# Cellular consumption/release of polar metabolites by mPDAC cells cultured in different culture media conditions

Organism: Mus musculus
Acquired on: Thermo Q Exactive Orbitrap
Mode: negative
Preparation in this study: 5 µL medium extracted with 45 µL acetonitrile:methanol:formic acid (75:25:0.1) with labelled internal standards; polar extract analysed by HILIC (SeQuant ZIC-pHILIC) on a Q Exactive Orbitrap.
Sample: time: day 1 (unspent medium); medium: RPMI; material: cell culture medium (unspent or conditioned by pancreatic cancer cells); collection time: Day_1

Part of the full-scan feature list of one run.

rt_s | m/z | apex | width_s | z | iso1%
119 | 667.539 | 2.2e6 | 16 | - | -
119 | 297.155 | 2.0e6 | 13 | 1 | 20
119 | 326.190 | 1.8e6 | 16 | 1 | 14
119 | 293.181 | 1.4e6 | 16 | 1 | 20
119 | 685.551 | 1.0e6 | 14 | 1 | 40
119 | 395.278 | 9.3e5 | 20 | - | -
119 | 420.300 | 5.2e5 | 19 | - | -
119 | 273.129 | 4.6e5 | 14 | - | -
119 | 283.140 | 4.3e5 | 7 | - | -
119 | 297.246 | 4.0e5 | 14 | - | -
119 | 655.467 | 3.6e5 | 9 | - | -
119 | 270.254 | 3.1e5 | 9 | - | -
119 | 392.268 | 3.1e5 | 20 | - | -
119 | 523.380 | 2.6e5 | 19 | - | -
120 | 365.249 | 1.6e6 | 21 | - | -
120 | 281.251 | 9.2e5 | 19 | - | -
120 | 356.283 | 8.8e5 | 16 | - | -
120 | 297.295 | 7.4e5 | 16 | - | -
120 | 295.280 | 6.1e5 | 16 | - | -
120 | 666.542 | 6.1e5 | 14 | - | -
120 | 269.124 | 5.7e5 | 12 | - | -
120 | 241.219 | 4.2e5 | 14 | - | -
120 | 401.312 | 2.4e5 | 6 | - | -
120 | 340.206 | 2.4e5 | 16 | - | -
120 | 662.405 | 2.4e5 | 10 | - | -
122 | 227.203 | 3.9e6 | 19 | 1 | 14
122 | 436.249 | 6.3e5 | 13 | - | -
122 | 798.641 | 5.5e5 | 23 | - | -
122 | 413.200 | 2.9e5 | 17 | - | -
122 | 349.279 | 2.4e5 | 16 | - | -
123 | 668.542 | 9.8e5 | 15 | - | -
123 | 372.278 | 7.6e5 | 16 | - | -
123 | 255.246 | 6.7e5 | 20 | - | -
123 | 367.246 | 4.9e5 | 23 | 1 | 37
124 | 429.198 | 3.7e5 | 17 | - | -
124 | 212.981 | 2.7e5 | 3 | - | -
125 | 366.253 | 3.6e5 | 21 | - | -
125 | 205.161 | 3.5e5 | 17 | - | -
127 | 199.172 | 2.5e5 | 10 | - | -
129 | 353.052 | 6.8e5 | 12 | 1 | 27
129 | 248.082 | 3.8e5 | 16 | - | -
129 | 229.056 | 2.3e5 | 8 | - | -
132 | 96.970 | 6.4e5 | 59 | - | -
132 | 98.968 | 2.5e5 | 76 | - | -
133 | 157.125 | 4.0e5 | 11 | - | -
133 | 498.293 | 3.3e5 | 14 | - | -
134 | 249.034 | 6.6e5 | 11 | 1 | 16
136 | 230.999 | 2.7e5 | 12 | - | -
140 | 94.981 | 3.9e6 | 26 | - | -
144 | 391.288 | 1.4e6 | 13 | 1 | 27
144 | 84.010 | 6.1e5 | 9 | - | -
145 | 351.036 | 2.5e5 | 9 | 1 | 20
146 | 187.008 | 2.2e6 | 9 | 1 | 7
150 | 237.126 | 8.9e5 | 53 | 1 | 13
151 | 188.953 | 4.0e5 | 8 | 1 | 8
151 | 207.014 | 3.0e5 | 10 | - | -
151 | 182.047 | 2.6e5 | 11 | 1 | 11
152 | 84.010 | 9.9e5 | 8 | - | -
156 | 104.000 | 1.1e6 | 11 | - | -
157 | 94.981 | 4.3e6 | 16 | - | -
157 | 116.929 | 1.3e6 | 49 | - | -
157 | 84.010 | 1.2e6 | 13 | - | -
162 | 172.959 | 1.1e6 | 37 | - | -
164 | 149.002 | 6.2e5 | 13 | 1 | 4
165 | 172.993 | 4.6e5 | 13 | 1 | 7
168 | 94.981 | 4.1e6 | 11 | - | -
168 | 100.986 | 5.0e5 | 23 | - | -
169 | 84.010 | 1.2e6 | 11 | 1 | 3
171 | 371.062 | 6.8e5 | 16 | 1 | 21
179 | 94.981 | 4.1e6 | 24 | - | -
179 | 100.986 | 5.0e5 | 15 | - | -
180 | 104.000 | 1.2e6 | 24 | - | -
185 | 75.009 | 3.5e6 | 4 | - | -
191 | 96.970 | 3.8e5 | 15 | - | -
192 | 75.009 | 1.4e7 | 7 | - | -
197 | 76.013 | 3.7e5 | 10 | - | -
198 | 94.981 | 3.6e6 | 10 | 1 | 0
198 | 104.000 | 1.5e6 | 37 | - | -
201 | 75.009 | 1.7e7 | 9 | - | -
203 | 116.929 | 7.9e5 | 15 | - | -
207 | 94.981 | 3.3e6 | 6 | - | -
208 | 75.009 | 1.4e7 | 11 | - | -
210 | 371.062 | 2.4e6 | 7 | 1 | 20
210 | 237.126 | 8.2e5 | 13 | 1 | 12
211 | 135.972 | 5.0e5 | 13 | - | -
211 | 139.065 | 4.3e5 | 6 | - | -
213 | 121.042 | 1.1e6 | 6 | 1 | 6
214 | 178.052 | 2.8e5 | 7 | - | -
214 | 105.937 | 2.4e5 | 6 | - | -
215 | 94.981 | 4.1e6 | 10 | - | -
215 | 121.030 | 5.4e5 | 8 | 1 | 6
216 | 194.057 | 2.4e5 | 10 | - | -
217 | 116.929 | 7.8e5 | 14 | - | -
219 | 123.903 | 5.1e5 | 19 | - | -
220 | 105.937 | 3.4e5 | 15 | - | -
222 | 143.917 | 2.4e5 | 24 | - | -
225 | 353.052 | 5.3e6 | 16 | 1 | 20
226 | 527.018 | 4.3e5 | 16 | 1 | 33
227 | 84.010 | 8.8e5 | 28 | - | -
231 | 96.970 | 3.9e5 | 33 | - | -
232 | 75.009 | 5.7e6 | 13 | - | -
232 | 94.981 | 4.3e6 | 15 | - | -
238 | 100.986 | 4.5e5 | 5 | - | -
242 | 100.986 | 4.2e5 | 5 | - | -
243 | 75.009 | 2.9e6 | 18 | - | -
243 | 104.000 | 1.4e6 | 27 | - | -
243 | 84.010 | 8.3e5 | 12 | - | -
244 | 116.929 | 8.7e5 | 12 | - | -
245 | 168.068 | 9.8e5 | 13 | 1 | 8
245 | 100.986 | 4.3e5 | 6 | - | -
245 | 267.093 | 2.3e5 | 14 | 1 | 16
249 | 137.037 | 3.4e5 | 12 | 1 | 7
252 | 94.981 | 4.7e6 | 29 | 1 | 0
252 | 104.000 | 1.4e6 | 11 | - | -
258 | 116.929 | 8.5e5 | 11 | - | -
264 | 96.970 | 3.8e5 | 33 | - | -
267 | 94.981 | 4.6e6 | 11 | - | -
267 | 84.010 | 8.9e5 | 17 | - | -
272 | 84.010 | 8.8e5 | 6 | - | -
272 | 100.986 | 4.9e5 | 24 | - | -
275 | 242.015 | 2.5e5 | 17 | - | -
279 | 84.010 | 9.3e5 | 16 | - | -
281 | 96.970 | 3.6e5 | 27 | - | -
288 | 94.981 | 4.7e6 | 11 | 1 | 0
288 | 116.929 | 8.4e5 | 15 | - | -
294 | 104.000 | 1.5e6 | 83 | - | -
297 | 94.981 | 4.6e6 | 5 | - | -
298 | 100.986 | 4.6e5 | 28 | - | -
298 | 110.977 | 3.8e5 | 15 | - | -
309 | 218.105 | 6.4e5 | 18 | - | -
310 | 94.981 | 5.0e6 | 12 | - | -
310 | 115.071 | 5.2e5 | 14 | 1 | 4
312 | 100.986 | 4.4e5 | 8 | - | -
312 | 227.135 | 2.7e5 | 18 | - | -
315 | 84.010 | 9.9e5 | 26 | - | -
315 | 116.929 | 7.9e5 | 10 | - | -
315 | 96.970 | 3.6e5 | 11 | - | -
318 | 100.986 | 4.6e5 | 11 | - | -
321 | 256.921 | 2.6e5 | 13 | - | -
322 | 82.955 | 3.2e5 | 13 | - | -
327 | 164.073 | 6.2e6 | 17 | 1 | 10
328 | 338.039 | 5.7e5 | 20 | 1 | 12
332 | 96.970 | 3.7e5 | 7 | - | -
336 | 84.010 | 1.0e6 | 5 | - | -
337 | 96.970 | 3.7e5 | 20 | - | -
343 | 100.986 | 4.6e5 | 23 | - | -
344 | 292.142 | 9.2e5 | 25 | - | -
345 | 194.907 | 2.8e6 | 152 | - | -
345 | 94.051 | 1.9e6 | 13 | - | -
345 | 148.072 | 1.5e6 | 11 | - | -
345 | 116.929 | 8.3e5 | 44 | - | -
345 | 272.885 | 7.2e5 | 149 | - | -
345 | 195.907 | 4.2e5 | 152 | - | -
345 | 322.039 | 3.3e5 | 16 | 1 | 15
346 | 104.000 | 1.4e6 | 16 | - | -
348 | 94.981 | 5.7e6 | 40 | - | -
348 | 107.054 | 1.3e6 | 17 | - | -
348 | 120.047 | 2.8e5 | 13 | - | -
352 | 343.075 | 3.6e5 | 30 | 1 | 23
354 | 130.088 | 8.8e5 | 5 | - | -
356 | 140.049 | 6.5e5 | 16 | - | -
357 | 92.035 | 4.7e6 | 5 | - | -
357 | 172.959 | 1.2e6 | 107 | - | -
358 | 104.000 | 1.4e6 | 27 | 1 | 2
358 | 96.970 | 3.9e5 | 44 | - | -
364 | 92.035 | 2.4e7 | 7 | - | -
364 | 304.055 | 4.5e5 | 13 | 1 | 9
367 | 130.088 | 2.5e7 | 7 | - | -
369 | 92.035 | 4.4e7 | 9 | 1 | 0
370 | 131.092 | 1.8e6 | 15 | 1 | 3
371 | 94.981 | 6.0e6 | 23 | - | -
371 | 89.025 | 3.8e5 | 19 | 1 | 3
373 | 92.038 | 3.4e5 | 12 | - | -
374 | 193.063 | 3.9e6 | 13 | - | -
374 | 192.067 | 9.4e5 | 13 | - | -
374 | 91.032 | 5.8e5 | 18 | - | -
374 | 123.989 | 5.2e5 | 6 | - | -
375 | 92.035 | 4.2e7 | 5 | - | -
377 | 92.035 | 4.5e7 | 13 | - | -
380 | 94.981 | 5.8e6 | 11 | - | -
382 | 94.981 | 6.0e6 | 6 | - | -
383 | 235.955 | 2.8e6 | 31 | - | -
383 | 146.967 | 2.5e6 | 20 | - | -
383 | 123.990 | 7.6e5 | 17 | - | -
383 | 313.933 | 4.4e5 | 27 | - | -
383 | 236.955 | 2.5e5 | 32 | 1 | 21
388 | 130.088 | 1.3e7 | 11 | - | -
392 | 84.010 | 1.4e6 | 60 | - | -
393 | 130.088 | 2.4e7 | 5 | 1 | 7
395 | 94.981 | 6.2e6 | 12 | - | -
397 | 100.986 | 4.3e5 | 14 | - | -
399 | 84.010 | 1.6e6 | 6 | - | -
401 | 104.000 | 1.3e6 | 11 | - | -
402 | 271.063 | 8.2e5 | 15 | 1 | 12
410 | 94.981 | 6.0e6 | 5 | - | -
412 | 322.011 | 4.0e5 | 17 | 1 | 11
414 | 148.045 | 5.2e6 | 12 | 1 | 5
416 | 203.084 | 9.9e5 | 17 | 1 | 11
419 | 128.036 | 1.8e7 | 12 | - | -
419 | 133.053 | 1.3e7 | 12 | - | -
